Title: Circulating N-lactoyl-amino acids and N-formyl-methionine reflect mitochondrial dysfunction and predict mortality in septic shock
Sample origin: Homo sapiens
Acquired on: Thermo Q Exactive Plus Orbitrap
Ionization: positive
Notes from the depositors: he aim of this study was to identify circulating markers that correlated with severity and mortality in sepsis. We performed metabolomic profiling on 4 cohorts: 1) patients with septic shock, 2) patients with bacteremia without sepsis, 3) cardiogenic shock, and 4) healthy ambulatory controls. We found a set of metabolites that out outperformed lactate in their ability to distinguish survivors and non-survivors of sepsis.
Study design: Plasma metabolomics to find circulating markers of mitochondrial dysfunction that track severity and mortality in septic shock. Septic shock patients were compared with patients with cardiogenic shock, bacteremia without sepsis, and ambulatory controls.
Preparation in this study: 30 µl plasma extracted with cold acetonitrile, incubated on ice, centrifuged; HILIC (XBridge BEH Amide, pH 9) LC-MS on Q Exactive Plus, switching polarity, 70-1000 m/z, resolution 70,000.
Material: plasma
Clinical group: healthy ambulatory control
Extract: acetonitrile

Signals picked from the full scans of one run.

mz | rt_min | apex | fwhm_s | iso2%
346.009 | 1.86 | 5.1e4 | 17 | -
155.106 | 1.86 | 5.0e4 | 13 | -
146.980 | 1.86 | 4.8e4 | 18 | -
592.468 | 1.86 | 4.6e4 | 11 | -
641.307 | 1.86 | 4.3e4 | 6 | -
370.295 | 1.88 | 7.9e5 | 10 | -
192.159 | 1.88 | 5.6e5 | 10 | -
86.060 | 1.88 | 3.5e5 | 11 | -
145.076 | 1.88 | 1.5e5 | 12 | -
874.784 | 1.88 | 1.2e5 | 22 | -
392.278 | 1.88 | 7.4e4 | 6 | -
494.360 | 1.88 | 6.0e4 | 10 | -
85.028 | 1.88 | 5.1e4 | 11 | -
138.091 | 1.88 | 4.9e4 | 11 | -
110.060 | 1.88 | 3.6e4 | 82 | -
95.024 | 1.88 | 3.4e4 | 6 | -
480.344 | 1.90 | 9.2e5 | 25 | -
181.072 | 1.90 | 8.0e5 | 10 | -
207.058 | 1.90 | 6.4e5 | 15 | -
137.071 | 1.90 | 5.5e5 | 23 | -
358.295 | 1.90 | 3.8e5 | 10 | -
118.122 | 1.90 | 2.4e5 | 46 | -
173.071 | 1.90 | 2.0e5 | 24 | -
552.402 | 1.90 | 1.1e5 | 10 | -
571.357 | 1.90 | 9.8e4 | 28 | -
89.059 | 1.90 | 8.9e4 | 6 | -
572.370 | 1.90 | 8.8e4 | 15 | -
149.071 | 1.90 | 8.5e4 | 11 | -
225.069 | 1.90 | 6.4e4 | 12 | -
182.081 | 1.90 | 6.1e4 | 16 | -
872.769 | 1.90 | 6.1e4 | 12 | -
391.262 | 1.90 | 5.4e4 | 17 | -
313.154 | 1.90 | 5.3e4 | 29 | -
605.236 | 1.90 | 5.0e4 | 7 | -
170.071 | 1.90 | 5.0e4 | 13 | -
877.802 | 1.90 | 4.9e4 | 23 | -
808.484 | 1.90 | 4.8e4 | 9 | -
136.076 | 1.90 | 4.4e4 | 30 | -
115.095 | 1.90 | 4.2e4 | 83 | -
806.469 | 1.90 | 3.7e4 | 9 | -
567.324 | 1.92 | 8.5e4 | 10 | -
600.281 | 1.92 | 5.1e4 | 27 | -
392.288 | 1.92 | 4.7e4 | 12 | -
590.321 | 1.92 | 4.6e4 | 17 | -
178.090 | 1.92 | 4.3e4 | 9 | -
796.524 | 1.92 | 4.2e4 | 10 | -
141.066 | 1.92 | 3.8e4 | 9 | -
126.055 | 1.92 | 3.7e4 | 11 | -
110.071 | 1.92 | 3.3e4 | 13 | -
337.142 | 1.94 | 8.5e4 | 15 | -
522.223 | 1.94 | 6.9e4 | 12 | -
298.096 | 1.94 | 6.6e4 | 12 | -
172.097 | 1.94 | 6.4e4 | 28 | -
223.053 | 1.94 | 3.9e4 | 16 | -
415.253 | 1.96 | 1.7e5 | 17 | -
217.105 | 1.96 | 8.3e4 | 13 | -
138.066 | 1.96 | 5.8e4 | 19 | -
256.175 | 1.98 | 7.0e5 | 13 | -
174.112 | 1.98 | 3.1e5 | 11 | -
566.321 | 1.98 | 2.3e5 | 21 | -
365.157 | 1.98 | 1.9e5 | 16 | -
142.086 | 1.98 | 1.7e5 | 16 | -
89.060 | 1.98 | 1.7e5 | 13 | -
305.157 | 1.98 | 1.5e5 | 13 | -
562.327 | 1.98 | 1.5e5 | 15 | -
372.231 | 1.98 | 1.2e5 | 16 | -
560.311 | 1.98 | 1.2e5 | 34 | -
144.982 | 1.98 | 8.8e4 | 19 | -
321.130 | 1.98 | 7.7e4 | 13 | -
261.131 | 1.98 | 7.4e4 | 13 | -
87.398 | 1.98 | 7.1e4 | 12 | -
161.018 | 1.98 | 7.0e4 | 9 | -
551.389 | 1.98 | 6.9e4 | 25 | -
478.196 | 1.98 | 5.3e4 | 39 | -
115.087 | 1.98 | 4.9e4 | 45 | -
608.385 | 1.98 | 4.9e4 | 14 | -
394.212 | 1.98 | 4.8e4 | 15 | -
126.091 | 2.00 | 4.9e5 | 6 | -
133.086 | 2.00 | 1.4e5 | 12 | -
212.149 | 2.00 | 7.2e4 | 11 | -
582.295 | 2.00 | 6.1e4 | 13 | -
147.055 | 2.00 | 4.4e4 | 24 | -
227.175 | 2.00 | 4.2e4 | 11 | -
536.295 | 2.00 | 4.2e4 | 12 | -
125.023 | 2.00 | 4.0e4 | 18 | -
169.122 | 2.00 | 3.6e4 | 29 | -
118.086 | 2.02 | 8.7e5 | 17 | -
165.066 | 2.02 | 1.3e5 | 13 | -
177.112 | 2.02 | 7.4e4 | 11 | -
178.086 | 2.02 | 5.0e4 | 21 | -
155.081 | 2.02 | 4.0e4 | 28 | -
603.395 | 2.02 | 4.0e4 | 5 | -
385.254 | 2.02 | 3.5e4 | 7 | -
214.089 | 2.02 | 3.2e4 | 69 | -
371.227 | 2.04 | 5.5e5 | 16 | -
151.096 | 2.04 | 4.9e5 | 10 | -
582.423 | 2.04 | 2.4e5 | 29 | -
409.183 | 2.04 | 2.3e5 | 16 | -
125.107 | 2.04 | 2.2e5 | 13 | -
207.110 | 2.04 | 1.9e5 | 12 | -
453.209 | 2.04 | 1.4e5 | 17 | -
168.123 | 2.04 | 9.5e4 | 12 | -
173.078 | 2.04 | 8.8e4 | 8 | -
352.165 | 2.04 | 8.5e4 | 29 | -
258.112 | 2.04 | 7.6e4 | 23 | -
876.797 | 2.04 | 7.6e4 | 34 | -
524.403 | 2.04 | 7.3e4 | 25 | -
464.313 | 2.04 | 6.1e4 | 17 | -
117.102 | 2.04 | 5.0e4 | 19 | -
366.160 | 2.04 | 4.7e4 | 10 | -
180.102 | 2.04 | 4.5e4 | 6 | -
126.091 | 2.06 | 4.7e5 | 8 | -
349.183 | 2.06 | 2.6e5 | 15 | -
393.209 | 2.06 | 2.5e5 | 17 | -
564.358 | 2.06 | 1.9e5 | 21 | -
437.235 | 2.06 | 1.9e5 | 13 | -
527.378 | 2.06 | 1.3e5 | 28 | -
143.118 | 2.06 | 9.9e4 | 12 | -
673.527 | 2.06 | 6.7e4 | 5 | -
481.262 | 2.06 | 6.6e4 | 15 | -
497.235 | 2.06 | 6.4e4 | 16 | -
522.313 | 2.06 | 6.1e4 | 10 | -
153.065 | 2.06 | 6.1e4 | 6 | -
296.135 | 2.06 | 5.6e4 | 13 | -
314.147 | 2.06 | 5.2e4 | 45 | -
245.194 | 2.06 | 4.7e4 | 13 | -
79.021 | 2.06 | 4.0e4 | 13 | -
226.180 | 2.08 | 2.1e5 | 23 | -
186.125 | 2.08 | 5.0e4 | 12 | -
905.593 | 2.08 | 4.6e4 | 8 | -
85.028 | 2.08 | 4.2e4 | 11 | -
598.317 | 2.08 | 3.5e4 | 6 | -
243.181 | 2.10 | 2.2e5 | 14 | -
202.071 | 2.10 | 1.3e5 | 21 | -
781.458 | 2.10 | 9.1e4 | 5 | -
804.454 | 2.10 | 6.0e4 | 16 | -
202.144 | 2.10 | 4.8e4 | 26 | -
564.436 | 2.10 | 4.4e4 | 12 | -
127.050 | 2.10 | 3.8e4 | 28 | -
223.084 | 2.10 | 3.8e4 | 8 | -
773.652 | 2.10 | 3.2e4 | 8 | -
212.118 | 2.12 | 6.5e5 | 18 | -
331.267 | 2.12 | 5.6e4 | 22 | -
615.244 | 2.12 | 5.3e4 | 37 | -
806.469 | 2.12 | 5.1e4 | 11 | -
119.085 | 2.12 | 4.9e4 | 51 | -
244.118 | 2.12 | 4.6e4 | 11 | -
407.136 | 2.12 | 4.1e4 | 25 | -
880.590 | 2.12 | 3.7e4 | 12 | -
244.190 | 2.14 | 2.0e5 | 23 | -
333.144 | 2.14 | 1.6e5 | 18 | -
574.317 | 2.14 | 1.1e5 | 14 | -
520.391 | 2.14 | 8.0e4 | 25 | -
502.330 | 2.14 | 6.5e4 | 14 | -
496.420 | 2.14 | 5.4e4 | 13 | -
257.303 | 2.14 | 4.3e4 | 12 | -
126.895 | 2.14 | 3.7e4 | 13 | -
302.243 | 2.14 | 3.5e4 | 17 | -
104.070 | 2.16 | 3.1e5 | 6 | -
307.201 | 2.16 | 2.6e5 | 19 | -
366.263 | 2.16 | 1.3e5 | 25 | -
504.341 | 2.16 | 9.2e4 | 13 | -
592.469 | 2.16 | 5.2e4 | 11 | -
199.108 | 2.16 | 5.0e4 | 14 | -
172.072 | 2.16 | 4.7e4 | 63 | -
159.113 | 2.16 | 4.2e4 | 82 | -
124.897 | 2.16 | 4.1e4 | 13 | -
507.365 | 2.16 | 3.5e4 | 12 | -
73.076 | 2.16 | 3.4e4 | 11 | -
137.071 | 2.18 | 3.7e5 | 20 | -
511.358 | 2.18 | 3.4e5 | 25 | -
86.096 | 2.18 | 2.7e5 | 18 | -
497.312 | 2.18 | 8.8e4 | 18 | -
522.388 | 2.18 | 6.2e4 | 17 | -
123.047 | 2.18 | 5.1e4 | 11 | -
494.361 | 2.18 | 4.9e4 | 11 | -
85.040 | 2.18 | 4.6e4 | 66 | -
329.005 | 2.18 | 4.3e4 | 28 | -
167.081 | 2.18 | 4.0e4 | 8 | -
194.103 | 2.18 | 4.0e4 | 10 | -
327.008 | 2.18 | 3.9e4 | 31 | -
520.207 | 2.18 | 3.9e4 | 8 | -
85.028 | 2.18 | 3.9e4 | 12 | -
71.073 | 2.18 | 3.6e4 | 22 | -
179.063 | 2.18 | 3.3e4 | 24 | -
130.159 | 2.20 | 2.9e5 | 7 | -
570.356 | 2.20 | 2.5e5 | 28 | -
313.143 | 2.20 | 2.1e5 | 67 | -
520.380 | 2.20 | 1.9e5 | 29 | -
550.386 | 2.20 | 1.9e5 | 25 | -
658.286 | 2.20 | 1.6e5 | 29 | -
548.371 | 2.20 | 1.4e5 | 29 | -
226.107 | 2.20 | 9.1e4 | 11 | -
538.386 | 2.20 | 7.2e4 | 12 | -
496.467 | 2.20 | 7.1e4 | 13 | -
93.021 | 2.20 | 5.7e4 | 87 | -
167.073 | 2.20 | 4.9e4 | 10 | -
130.083 | 2.20 | 4.6e4 | 29 | -
71.060 | 2.20 | 3.6e4 | 31 | -
182.081 | 2.20 | 3.5e4 | 7 | -
568.339 | 2.22 | 8.6e5 | 28 | -
345.282 | 2.22 | 1.6e5 | 24 | -
509.343 | 2.22 | 8.0e4 | 20 | -
462.201 | 2.22 | 7.1e4 | 36 | -
496.216 | 2.22 | 6.0e4 | 19 | -
146.980 | 2.22 | 4.5e4 | 19 | -
110.183 | 2.22 | 3.8e4 | 13 | -
141.066 | 2.22 | 3.7e4 | 20 | -
334.147 | 2.22 | 3.6e4 | 17 | -
271.180 | 2.24 | 7.7e5 | 14 | -
182.096 | 2.24 | 1.6e5 | 16 | -
128.070 | 2.24 | 1.4e5 | 8 | -
520.307 | 2.24 | 1.2e5 | 11 | -
495.980 | 2.24 | 7.1e4 | 6 | -
365.254 | 2.24 | 6.9e4 | 12 | -
528.308 | 2.24 | 6.4e4 | 18 | -
240.086 | 2.24 | 6.3e4 | 17 | -
496.709 | 2.24 | 5.8e4 | 6 | -
484.366 | 2.24 | 3.8e4 | 10 | -
416.336 | 2.24 | 3.7e4 | 24 | -
130.586 | 2.24 | 3.5e4 | 25 | -
164.074 | 2.24 | 3.4e4 | 11 | -
104.107 | 2.26 | 4.1e5 | 23 | -
125.000 | 2.26 | 3.0e5 | 14 | -
196.060 | 2.26 | 1.9e5 | 19 | -
478.329 | 2.26 | 1.9e5 | 19 | -
170.100 | 2.26 | 1.7e5 | 19 | -
279.101 | 2.26 | 3.3e4 | 7 | -
187.126 | 2.26 | 3.2e4 | 13 | -
136.039 | 2.28 | 5.8e5 | 5 | -
154.063 | 2.28 | 1.2e5 | 12 | -
153.059 | 2.28 | 9.9e4 | 13 | -
520.287 | 2.28 | 5.9e4 | 19 | -
148.039 | 2.28 | 5.2e4 | 33 | -
295.122 | 2.28 | 3.7e4 | 13 | -
155.073 | 2.28 | 3.5e4 | 10 | -
98.984 | 2.30 | 1.8e5 | 10 | -
496.410 | 2.30 | 7.4e4 | 18 | -
123.091 | 2.30 | 6.6e4 | 22 | -
442.352 | 2.30 | 4.4e4 | 19 | -
71.072 | 2.30 | 4.1e4 | 26 | -
126.055 | 2.30 | 3.7e4 | 14 | -
536.407 | 2.30 | 3.5e4 | 7 | -
578.392 | 2.32 | 5.1e5 | 14 | -
580.409 | 2.32 | 2.5e5 | 30 | -
177.066 | 2.32 | 2.4e5 | 14 | -
121.028 | 2.32 | 1.4e5 | 19 | -
989.655 | 2.32 | 8.2e4 | 18 | -
124.039 | 2.32 | 5.9e4 | 45 | -
532.337 | 2.32 | 5.9e4 | 35 | -
317.149 | 2.32 | 5.7e4 | 39 | -
511.394 | 2.32 | 4.3e4 | 23 | -
109.076 | 2.32 | 3.7e4 | 15 | -
169.170 | 2.32 | 3.5e4 | 17 | -
81.070 | 2.32 | 3.4e4 | 20 | -
136.039 | 2.34 | 8.5e5 | 10 | -
328.248 | 2.34 | 6.3e5 | 29 | -
183.113 | 2.34 | 3.5e5 | 13 | -
124.083 | 2.34 | 1.4e5 | 8 | -
765.986 | 2.34 | 7.7e4 | 8 | -
496.701 | 2.34 | 6.9e4 | 6 | -
977.653 | 2.34 | 5.2e4 | 19 | -
162.055 | 2.34 | 4.6e4 | 8 | -
176.051 | 2.34 | 3.2e4 | 11 | -
154.050 | 2.36 | 4.2e5 | 12 | -
206.067 | 2.36 | 5.3e4 | 54 | -
778.488 | 2.36 | 4.6e4 | 7 | -
124.334 | 2.36 | 4.3e4 | 26 | -
540.305 | 2.36 | 4.1e4 | 12 | -
496.378 | 2.38 | 6.0e5 | 28 | -
496.310 | 2.38 | 6.0e5 | 28 | -
526.292 | 2.38 | 4.3e5 | 26 | -
116.071 | 2.38 | 4.2e5 | 13 | -
558.294 | 2.38 | 2.5e5 | 12 | -
496.280 | 2.38 | 1.3e5 | 11 | -
241.093 | 2.38 | 7.9e4 | 12 | -
495.967 | 2.38 | 7.4e4 | 13 | -
492.308 | 2.38 | 6.5e4 | 23 | -
552.377 | 2.38 | 6.4e4 | 10 | -
251.127 | 2.38 | 6.3e4 | 8 | -
235.173 | 2.38 | 4.9e4 | 10 | -
212.164 | 2.38 | 4.2e4 | 16 | -
178.035 | 2.38 | 3.7e4 | 66 | -
309.206 | 2.38 | 3.3e4 | 19 | -
381.204 | 2.38 | 3.3e4 | 11 | -
80.049 | 2.40 | 5.3e5 | 79 | -
175.048 | 2.40 | 3.5e5 | 12 | -
88.076 | 2.40 | 3.3e5 | 10 | -
218.150 | 2.40 | 1.7e5 | 11 | -
384.274 | 2.40 | 8.0e4 | 30 | -
274.183 | 2.40 | 7.3e4 | 13 | -
151.061 | 2.40 | 7.0e4 | 11 | -
108.044 | 2.40 | 6.5e4 | 13 | -
362.253 | 2.40 | 6.0e4 | 20 | -
327.216 | 2.40 | 4.9e4 | 23 | -
199.001 | 2.40 | 4.4e4 | 20 | -
176.070 | 2.40 | 4.1e4 | 12 | -
816.620 | 2.40 | 4.1e4 | 14 | -
403.280 | 2.40 | 3.2e4 | 13 | -
482.360 | 2.42 | 8.9e5 | 23 | -
502.292 | 2.42 | 8.1e5 | 25 | -
338.232 | 2.42 | 2.0e5 | 23 | -
516.306 | 2.42 | 1.9e5 | 11 | -
504.306 | 2.42 | 1.4e5 | 12 | -
448.306 | 2.42 | 1.0e5 | 19 | -
194.081 | 2.42 | 1.0e5 | 12 | -
279.170 | 2.42 | 8.6e4 | 13 | -
259.176 | 2.42 | 6.8e4 | 12 | -
147.076 | 2.42 | 5.9e4 | 8 | -
251.077 | 2.42 | 5.4e4 | 9 | -
963.638 | 2.42 | 5.1e4 | 13 | -
345.227 | 2.42 | 3.8e4 | 10 | -
201.138 | 2.42 | 3.6e4 | 8 | -
452.276 | 2.42 | 3.3e4 | 24 | -
454.292 | 2.44 | 6.3e5 | 26 | 5
480.309 | 2.44 | 5.3e5 | 24 | -
114.091 | 2.44 | 4.3e5 | 16 | -
416.316 | 2.44 | 3.3e5 | 30 | -
540.364 | 2.44 | 2.1e5 | 15 | -
386.290 | 2.44 | 2.0e5 | 28 | -
129.066 | 2.44 | 1.5e5 | 9 | -
490.290 | 2.44 | 1.4e5 | 14 | -
303.236 | 2.44 | 1.3e5 | 21 | -
104.992 | 2.44 | 1.2e5 | 13 | -
98.060 | 2.44 | 1.1e5 | 12 | -
388.305 | 2.44 | 1.1e5 | 22 | -
124.076 | 2.44 | 8.5e4 | 12 | -
524.275 | 2.44 | 7.2e4 | 10 | -
412.305 | 2.44 | 7.1e4 | 27 | -
240.024 | 2.44 | 7.0e4 | 12 | -
134.081 | 2.44 | 7.0e4 | 10 | -
198.053 | 2.44 | 6.5e4 | 11 | -
538.350 | 2.44 | 6.3e4 | 15 | -
112.076 | 2.44 | 6.2e4 | 13 | -
532.280 | 2.44 | 5.9e4 | 10 | -
137.046 | 2.44 | 5.8e4 | 9 | -
95.024 | 2.44 | 5.2e4 | 21 | -
157.097 | 2.44 | 5.1e4 | 10 | -
336.216 | 2.44 | 5.0e4 | 25 | -
106.086 | 2.44 | 4.9e4 | 10 | -
148.097 | 2.44 | 4.3e4 | 7 | -
973.623 | 2.44 | 3.9e4 | 13 | -
120.056 | 2.44 | 3.6e4 | 44 | -
339.133 | 2.44 | 3.6e4 | 10 | -
178.086 | 2.44 | 3.3e4 | 11 | -
176.139 | 2.44 | 3.3e4 | 11 | -
83.060 | 2.46 | 1.8e5 | 53 | -
500.275 | 2.46 | 1.3e5 | 14 | -
145.097 | 2.46 | 7.1e4 | 10 | -
260.059 | 2.46 | 5.4e4 | 12 | -
223.105 | 2.46 | 4.3e4 | 11 | -
168.065 | 2.46 | 4.0e4 | 11 | -
492.186 | 2.46 | 3.5e4 | 24 | -
109.032 | 2.48 | 5.4e4 | 6 | -
302.232 | 2.50 | 6.9e5 | 22 | -
491.293 | 2.50 | 3.2e4 | 12 | -
476.275 | 2.52 | 7.7e4 | 20 | -
314.225 | 2.52 | 4.7e4 | 11 | -
506.264 | 2.52 | 4.5e4 | 8 | -
96.044 | 2.55 | 4.7e5 | 13 | -
167.079 | 2.55 | 1.7e5 | 9 | -
312.217 | 2.59 | 5.7e5 | 23 | -
102.066 | 2.59 | 3.7e5 | 11 | -
283.140 | 2.59 | 6.4e4 | 15 | -
367.209 | 2.59 | 5.8e4 | 42 | -
208.154 | 2.59 | 4.5e4 | 13 | -
239.102 | 2.59 | 4.4e4 | 11 | -
121.072 | 2.61 | 8.8e5 | 9 | -
257.165 | 2.61 | 1.9e5 | 13 | -
140.068 | 2.61 | 6.1e4 | 17 | -
234.043 | 2.61 | 4.5e4 | 15 | -
155.154 | 2.61 | 3.7e4 | 18 | -
172.040 | 2.63 | 9.2e5 | 8 | 5
182.096 | 2.65 | 9.9e4 | 14 | -
255.086 | 2.65 | 5.6e4 | 13 | -
188.014 | 2.65 | 5.2e4 | 10 | -
562.347 | 2.65 | 3.4e4 | 24 | -
86.060 | 2.67 | 3.6e5 | 15 | -
150.058 | 2.67 | 2.3e5 | 13 | -
199.083 | 2.67 | 9.0e4 | 11 | -
85.028 | 2.67 | 7.4e4 | 9 | -
295.079 | 2.67 | 5.2e4 | 13 | -
330.227 | 2.67 | 5.1e4 | 25 | -
221.064 | 2.67 | 4.5e4 | 13 | -
359.262 | 2.67 | 3.9e4 | 25 | -
208.111 | 2.67 | 3.7e4 | 10 | -
211.119 | 2.69 | 7.4e4 | 11 | -
267.077 | 2.69 | 5.8e4 | 13 | -
167.093 | 2.72 | 3.2e5 | 13 | -
107.967 | 2.72 | 1.2e5 | 17 | -
80.948 | 2.72 | 5.8e4 | 18 | -
144.927 | 2.72 | 5.0e4 | 13 | -
218.048 | 2.72 | 4.3e4 | 14 | -
123.941 | 2.72 | 3.6e4 | 14 | -
139.050 | 2.72 | 3.3e4 | 24 | -
128.953 | 2.74 | 1.3e5 | 11 | -
414.300 | 2.74 | 1.0e5 | 35 | -
291.253 | 2.74 | 6.5e4 | 10 | -
245.095 | 2.74 | 4.1e4 | 9 | -
470.287 | 2.74 | 3.4e4 | 40 | -
